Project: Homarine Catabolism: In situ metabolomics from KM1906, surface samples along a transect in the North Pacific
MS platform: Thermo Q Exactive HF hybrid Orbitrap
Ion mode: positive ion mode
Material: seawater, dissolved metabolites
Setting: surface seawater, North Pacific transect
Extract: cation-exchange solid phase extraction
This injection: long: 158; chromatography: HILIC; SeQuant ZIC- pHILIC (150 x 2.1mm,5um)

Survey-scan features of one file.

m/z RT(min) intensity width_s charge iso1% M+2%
71.050 10.77 2.0e4 51 - - -
125.038 10.77 1.9e4 49 - - -
120.081 10.77 1.8e4 5 - - -
140.107 10.77 1.6e4 7 - - -
274.894 10.77 1.6e4 24 - - -
193.053 10.79 3.7e4 18 - - -
160.023 10.79 2.6e4 50 - - -
126.091 10.79 1.6e4 21 - - -
252.046 10.79 1.6e4 5 - - -
382.130 10.80 3.5e4 110 - - -
207.018 10.80 1.6e4 12 - - -
108.045 10.80 1.5e4 17 - - -
335.978 10.82 4.8e4 178 - - -
185.117 10.82 1.9e4 55 - - -
456.883 10.82 1.8e4 36 - - -
218.139 10.83 2.4e4 18 - - -
109.076 10.83 2.0e4 40 - - -
136.112 10.83 1.7e4 24 - - -
60.058 10.85 6.0e4 55 - - -
92.071 10.85 1.8e4 42 - - -
131.082 10.85 1.6e4 21 - - -
122.007 10.85 1.5e4 25 - - -
179.056 10.87 4.0e4 19 - - -
182.027 10.87 1.6e4 26 - - -
368.098 10.87 1.5e4 44 - - -
213.074 10.88 2.0e4 15 - - -
210.196 10.88 2.0e4 32 - - -
201.087 10.88 1.9e4 9 - - -
369.135 10.88 1.8e4 75 - - -
304.900 10.88 1.8e4 32 - - -
197.096 10.88 1.8e4 10 - - -
245.113 10.90 6.5e4 18 - - -
177.030 10.90 4.2e4 16 - - -
134.100 10.90 3.6e4 17 - - -
196.975 10.90 2.5e4 79 - - -
473.897 10.90 2.2e4 36 - - -
94.042 10.90 1.7e4 13 - - -
343.054 10.91 4.0e4 18 - - -
552.871 10.91 3.8e4 49 - - -
212.040 10.91 2.1e4 16 - - -
139.050 10.91 1.7e4 35 - - -
132.066 10.93 2.5e4 21 - - -
332.985 10.93 2.5e4 20 - - -
162.076 10.93 1.6e4 20 - - -
130.065 10.93 1.6e4 19 - - -
171.051 10.94 4.9e4 20 - - -
243.109 10.94 4.0e4 19 - - -
225.087 10.94 2.0e4 17 - - -
89.060 10.94 1.8e4 19 - - -
140.107 10.94 1.7e4 60 - - -
243.002 10.94 1.7e4 19 - - -
116.126 10.94 1.5e4 6 - - -
178.986 10.94 1.4e4 19 - - -
109.065 10.97 2.0e4 78 - - -
130.123 10.97 1.9e4 42 - - -
480.862 10.97 1.9e4 18 - - -
159.077 10.97 1.7e4 15 - - -
340.348 10.97 1.7e4 19 - - -
536.781 10.97 1.5e4 5 - - -
169.086 10.97 1.5e4 23 - - -
246.099 10.99 1.7e4 64 - - -
216.096 11.01 5.0e4 19 - - -
112.095 11.01 1.8e4 86 - - -
166.050 11.01 1.5e4 14 - - -
107.967 11.02 3.3e4 111 - - -
137.082 11.02 2.5e4 158 - - -
252.046 11.02 1.5e4 15 - - -
183.161 11.04 3.0e4 118 - - -
77.039 11.04 2.5e4 17 - - -
227.272 11.04 1.8e4 21 - - -
139.075 11.04 1.5e4 14 - - -
209.048 11.05 4.1e4 15 - - -
374.853 11.07 1.5e4 7 - - -
266.101 11.08 1.5e4 13 - - -
303.119 11.10 6.5e4 15 - - -
130.050 11.10 5.2e4 7 - - -
294.877 11.10 1.8e4 20 - - -
360.324 11.10 1.7e4 66 - - -
212.165 11.10 1.5e4 24 - - -
129.066 11.11 3.8e4 20 - - -
161.009 11.11 2.4e4 70 - - -
322.867 11.11 1.5e4 14 - - -
354.939 11.13 2.0e4 22 - - -
288.290 11.13 1.6e4 21 - - -
277.098 11.15 2.7e4 37 - - -
151.097 11.15 2.0e4 27 - - -
232.980 11.15 1.6e4 13 - - -
209.154 11.15 1.6e4 13 - - -
210.998 11.16 5.8e4 15 - - -
106.972 11.16 2.2e4 20 - - -
66.035 11.16 1.8e4 54 - - -
452.881 11.16 1.7e4 12 - - -
460.854 11.16 1.6e4 7 - - -
93.070 11.16 1.5e4 7 - - -
111.081 11.18 1.8e4 54 - - -
159.065 11.18 1.8e4 24 - - -
138.091 11.18 1.5e4 18 - - -
282.118 11.21 2.2e4 15 - - -
360.852 11.21 1.9e4 27 - - -
319.929 11.21 1.9e4 25 - - -
194.103 11.21 1.7e4 7 - - -
253.946 11.21 1.5e4 18 - - -
398.913 11.22 2.9e4 23 - - -
84.045 11.22 2.9e4 26 - - -
392.960 11.24 1.8e4 23 - - -
476.814 11.24 1.5e4 12 - - -
206.102 11.25 6.7e4 21 - - -
63.064 11.25 3.2e4 229 - - -
169.058 11.25 2.9e4 16 - - -
498.796 11.25 1.7e4 9 - - -
227.268 11.25 1.7e4 24 - - -
133.061 11.27 3.6e4 25 - - -
272.143 11.27 1.7e4 41 - - -
192.138 11.27 1.5e4 10 - - -
318.896 11.29 1.5e4 28 - - -
124.041 11.30 1.6e4 9 - - -
155.043 11.32 3.5e4 24 - - -
712.944 11.32 1.8e4 12 - - -
134.058 11.32 1.6e4 14 - - -
130.061 11.32 1.6e4 6 - - -
216.096 11.33 4.8e4 16 - - -
204.087 11.33 2.4e4 21 - - -
156.040 11.33 2.1e4 20 - - -
166.050 11.33 1.8e4 161 - - -
452.018 11.35 1.5e4 9 - - -
181.011 11.37 3.7e4 12 - - -
333.129 11.37 2.1e4 15 - - -
99.067 11.37 1.6e4 11 - - -
111.044 11.38 1.7e4 16 - - -
106.053 11.38 1.5e4 11 - - -
139.027 11.40 5.3e4 71 - - -
178.123 11.41 2.3e4 82 - - -
115.087 11.41 2.1e4 139 - - -
391.011 11.41 2.1e4 16 - - -
612.984 11.41 1.5e4 10 - - -
141.113 11.43 6.1e4 65 - - -
530.992 11.43 5.8e4 15 1 30 -
60.058 11.43 5.7e4 7 - - -
419.001 11.43 5.5e4 18 - - -
727.085 11.43 4.4e4 12 - - -
648.962 11.43 3.2e4 10 - - -
749.067 11.43 3.1e4 9 - - -
475.999 11.43 2.2e4 19 - - -
145.097 11.43 2.0e4 11 - - -
227.271 11.43 1.8e4 9 - - -
274.894 11.43 1.8e4 28 - - -
229.199 11.43 1.8e4 13 - - -
360.180 11.43 1.8e4 35 - - -
212.212 11.43 1.7e4 23 - - -
416.373 11.43 1.5e4 53 - - -
705.104 11.45 4.5e4 9 - - -
556.989 11.45 3.6e4 18 - - -
374.040 11.45 3.4e4 13 - - -
189.087 11.45 3.1e4 13 - - -
765.070 11.45 2.8e4 9 - - -
564.143 11.45 1.8e4 16 - - -
124.051 11.45 1.7e4 68 - - -
496.979 11.45 1.7e4 15 - - -
288.289 11.45 1.6e4 25 - - -
652.934 11.45 1.5e4 11 - - -
634.966 11.46 3.3e4 16 1 36 -
656.948 11.46 2.1e4 16 - - -
186.149 11.46 1.7e4 42 - - -
246.099 11.46 1.6e4 8 - - -
570.985 11.48 3.6e4 19 - - -
578.970 11.48 2.1e4 20 - - -
430.036 11.48 2.1e4 9 - - -
357.099 11.48 1.9e4 65 - - -
360.324 11.48 1.7e4 8 - - -
398.023 11.49 3.5e4 15 - - -
274.932 11.49 2.9e4 45 - - -
416.051 11.49 2.3e4 13 - - -
234.134 11.49 2.1e4 117 - - -
170.154 11.49 1.7e4 33 - - -
162.076 11.49 1.7e4 30 - - -
215.164 11.49 1.5e4 10 - - -
105.070 11.51 1.6e4 61 - - -
139.075 11.51 1.5e4 44 - - -
60.058 11.53 5.8e4 9 - - -
198.149 11.53 2.0e4 63 - - -
144.077 11.53 1.8e4 12 - - -
66.035 11.53 1.6e4 22 - - -
184.083 11.54 3.0e4 16 - - -
309.108 11.54 2.5e4 11 - - -
272.143 11.54 1.9e4 15 - - -
87.045 11.54 1.8e4 24 - - -
185.154 11.54 1.7e4 58 - - -
121.101 11.54 1.7e4 15 - - -
73.065 11.54 1.7e4 62 - - -
460.854 11.54 1.5e4 53 - - -
101.108 11.56 3.8e4 101 - - -
183.102 11.56 2.1e4 97 - - -
227.269 11.56 1.9e4 17 - - -
316.954 11.57 2.2e4 89 - - -
72.045 11.57 1.9e4 28 - - -
147.080 11.57 1.8e4 75 - - -
192.087 11.59 2.4e4 44 - - -
358.201 11.59 1.8e4 22 - - -
124.041 11.59 1.5e4 5 - - -
210.196 11.59 1.5e4 14 - - -
144.081 11.59 1.5e4 13 - - -
103.051 11.60 4.4e4 16 - - -
88.040 11.60 1.8e4 6 - - -
117.066 11.62 4.1e4 19 - - -
390.964 11.62 2.3e4 125 - - -
384.403 11.62 2.1e4 62 - - -
109.076 11.62 1.7e4 93 - - -
479.865 11.63 2.8e4 15 1 46 -
238.986 11.63 2.7e4 21 - - -
318.896 11.63 2.1e4 17 - - -
115.050 11.63 1.7e4 41 - - -
436.342 11.63 1.6e4 16 - - -
129.066 11.63 1.6e4 24 - - -
186.196 11.63 1.5e4 8 - - -
142.996 11.63 1.5e4 24 - - -
375.887 11.65 2.7e4 74 - - -
150.014 11.65 2.4e4 23 - - -
294.877 11.65 2.0e4 55 - - -
127.112 11.65 1.6e4 24 - - -
219.936 11.67 1.6e4 13 - - -
106.050 11.68 5.5e4 23 - - -
122.060 11.68 1.9e4 29 - - -
107.061 11.68 1.8e4 59 - - -
101.079 11.70 1.5e4 9 - - -
161.128 11.71 2.4e4 77 - - -
150.091 11.71 1.8e4 11 - - -
476.814 11.71 1.5e4 27 - - -
180.044 11.73 6.7e4 230 - - -
319.930 11.73 1.8e4 9 - - -
129.091 11.73 1.8e4 12 - - -
131.082 11.73 1.6e4 17 - - -
126.053 11.73 1.5e4 28 - - -
124.041 11.74 1.9e4 13 - - -
136.062 11.74 1.7e4 28 - - -
230.175 11.76 1.5e4 44 - - -
353.906 11.78 3.2e4 80 - - -
417.847 11.78 1.8e4 55 - - -
360.150 11.81 2.9e4 66 - - -
162.984 11.81 2.3e4 83 - - -
120.003 11.81 2.0e4 14 - - -
111.081 11.81 1.6e4 22 - - -
71.050 11.81 1.6e4 34 - - -
193.134 11.81 1.6e4 6 - - -
456.883 11.82 1.8e4 60 - - -
381.297 11.82 1.7e4 73 - - -
208.934 11.82 1.5e4 35 - - -
136.076 11.82 1.5e4 43 - - -
77.039 11.84 2.8e4 42 - - -
201.033 11.84 2.4e4 18 - - -
574.853 11.84 2.2e4 29 - - -
477.869 11.84 2.1e4 63 - - -
478.865 11.86 6.9e4 180 - - -
416.847 11.86 5.5e4 86 - - -
378.862 11.86 5.2e4 51 - - -
279.903 11.86 4.3e4 51 - - -
357.880 11.86 3.3e4 31 - - -
366.109 11.86 2.2e4 87 - - -
480.863 11.86 1.7e4 13 - - -
159.065 11.86 1.6e4 20 - - -
536.781 11.86 1.6e4 9 - - -
360.180 11.86 1.5e4 16 - - -
399.891 11.87 5.4e4 96 - - -
438.829 11.87 3.8e4 46 - - -
102.055 11.87 2.1e4 19 - - -
246.099 11.87 2.0e4 30 - - -
547.916 11.87 1.9e4 61 - - -
102.067 11.87 1.8e4 59 - - -
553.871 11.87 1.8e4 36 - - -
227.268 11.87 1.6e4 15 - - -
354.939 11.90 2.1e4 40 - - -
413.872 11.90 1.5e4 8 - - -
130.050 11.92 5.4e4 15 - - -
192.024 11.92 4.1e4 15 - - -
278.995 11.92 2.6e4 76 - - -
210.197 11.92 1.7e4 7 - - -
353.936 11.92 1.6e4 50 - - -
430.886 11.92 1.5e4 6 - - -
338.870 11.93 4.5e4 53 - - -
84.045 11.93 3.6e4 17 - - -
118.061 11.95 6.0e4 12 - - -
294.972 11.95 5.1e4 60 - - -
395.920 11.95 4.0e4 56 - - -
105.043 11.97 6.9e4 101 - - -
556.842 11.97 3.4e4 32 1 43 -
285.119 11.97 1.8e4 11 - - -
313.984 11.97 1.7e4 40 - - -
206.102 11.97 1.7e4 21 - - -
130.061 11.97 1.5e4 34 - - -
212.212 11.97 1.5e4 27 - - -
436.342 11.97 1.5e4 11 - - -
401.887 11.98 5.0e4 59 - - -
124.041 11.98 1.8e4 15 - - -
298.910 11.98 1.6e4 12 - - -
318.896 11.98 1.6e4 29 - - -
152.128 12.00 1.5e4 6 - - -
198.149 12.01 1.8e4 34 - - -
288.290 12.01 1.7e4 16 - - -
159.065 12.01 1.6e4 17 - - -
202.144 12.01 1.6e4 20 - - -
73.040 12.01 1.5e4 40 - - -
240.918 12.03 6.9e4 54 - - -
274.894 12.03 2.3e4 50 - - -
220.925 12.03 2.2e4 41 - - -
322.867 12.03 1.9e4 50 - - -
73.085 12.03 1.7e4 11 - - -
73.065 12.03 1.7e4 15 - - -
97.051 12.03 1.6e4 9 - - -
261.952 12.03 1.6e4 27 - - -
72.045 12.03 1.5e4 18 - - -
84.081 12.03 1.5e4 9 - - -
162.053 12.04 2.7e4 13 - - -
198.085 12.04 2.2e4 12 - - -
358.877 12.04 2.2e4 36 - - -
70.041 12.04 1.7e4 12 - - -
299.943 12.04 1.7e4 48 - - -
112.095 12.04 1.6e4 19 - - -
176.103 12.06 2.8e4 20 - - -
183.975 12.06 1.9e4 26 - - -
137.057 12.06 1.6e4 15 - - -
239.970 12.06 1.6e4 26 - - -
315.920 12.08 3.4e4 50 - - -
300.977 12.08 2.8e4 50 - - -
123.055 12.08 2.0e4 24 - - -
159.076 12.08 1.7e4 23 - - -
321.914 12.09 1.7e4 36 - - -
174.113 12.09 1.6e4 34 - - -
179.064 12.09 1.6e4 57 - - -
143.011 12.11 1.7e4 6 - - -
99.067 12.11 1.7e4 42 - - -
93.070 12.11 1.5e4 5 - - -
127.112 12.14 1.7e4 12 - - -
134.045 12.15 4.4e4 18 - - -
180.049 12.15 3.6e4 19 - - -
158.067 12.15 3.2e4 17 - - -
280.900 12.15 3.1e4 53 - - -
360.324 12.15 1.7e4 40 - - -
268.893 12.15 1.5e4 21 - - -
128.082 12.15 1.5e4 20 - - -
178.009 12.17 2.9e4 14 - - -
422.869 12.17 2.3e4 39 - - -
374.853 12.17 1.9e4 46 - - -
142.948 12.19 2.1e4 52 - - -
92.071 12.19 1.8e4 70 - - -
117.103 12.19 1.5e4 25 - - -
121.101 12.20 1.6e4 16 - - -
234.918 12.22 5.5e4 46 - - -
162.929 12.22 5.1e4 44 - - -
202.922 12.22 5.0e4 41 - - -
275.928 12.22 4.1e4 54 - - -
360.852 12.22 2.2e4 52 - - -
480.862 12.22 1.8e4 8 - - -
106.053 12.22 1.7e4 14 - - -
382.877 12.25 6.2e4 61 - - -
301.884 12.25 1.6e4 42 - - -
298.909 12.25 1.5e4 7 - - -
168.946 12.26 6.6e4 60 - - -
144.927 12.26 6.6e4 53 - - -
120.972 12.26 1.8e4 40 - - -
360.150 12.26 1.7e4 6 - - -
304.900 12.28 2.1e4 52 - - -
106.972 12.28 1.8e4 54 - - -
136.950 12.28 1.7e4 33 - - -
322.910 12.30 4.9e4 55 - - -
157.028 12.30 2.6e4 157 - - -
452.881 12.30 2.0e4 47 - - -
476.891 12.30 1.9e4 93 - - -
470.938 12.30 1.6e4 16 - - -
369.135 12.30 1.5e4 10 - - -
77.039 12.31 2.8e4 17 - - -
416.373 12.33 1.6e4 17 - - -
210.196 12.33 1.5e4 47 - - -
90.055 12.34 1.5e4 4 - - -
208.044 12.36 2.3e4 21 - - -
483.110 12.37 5.4e4 23 - - -
228.997 12.37 5.0e4 18 - - -
189.060 12.37 3.7e4 16 - - -
477.105 12.37 2.3e4 20 - - -
212.212 12.37 1.7e4 8 - - -
755.043 12.39 2.5e4 19 - - -
264.007 12.39 2.0e4 16 - - -
495.116 12.39 1.9e4 22 - - -
238.107 12.39 1.9e4 16 - - -
139.050 12.39 1.7e4 29 - - -
111.081 12.39 1.7e4 25 - - -
152.128 12.39 1.7e4 24 - - -
126.091 12.39 1.7e4 28 - - -
751.073 12.40 1.7e4 8 - - -
208.049 12.43 2.0e4 12 - - -
242.025 12.43 1.9e4 10 - - -
311.057 12.45 4.4e4 11 - - -
243.059 12.45 3.9e4 12 - - -
433.103 12.45 2.9e4 20 - - -
224.014 12.45 2.3e4 12 - - -
227.081 12.45 1.9e4 8 - - -
130.134 12.45 1.8e4 6 - - -
142.038 12.45 1.8e4 16 - - -
130.065 12.45 1.6e4 74 - - -
186.149 12.45 1.6e4 28 - - -
288.290 12.45 1.5e4 12 - - -
381.297 12.45 1.5e4 6 - - -
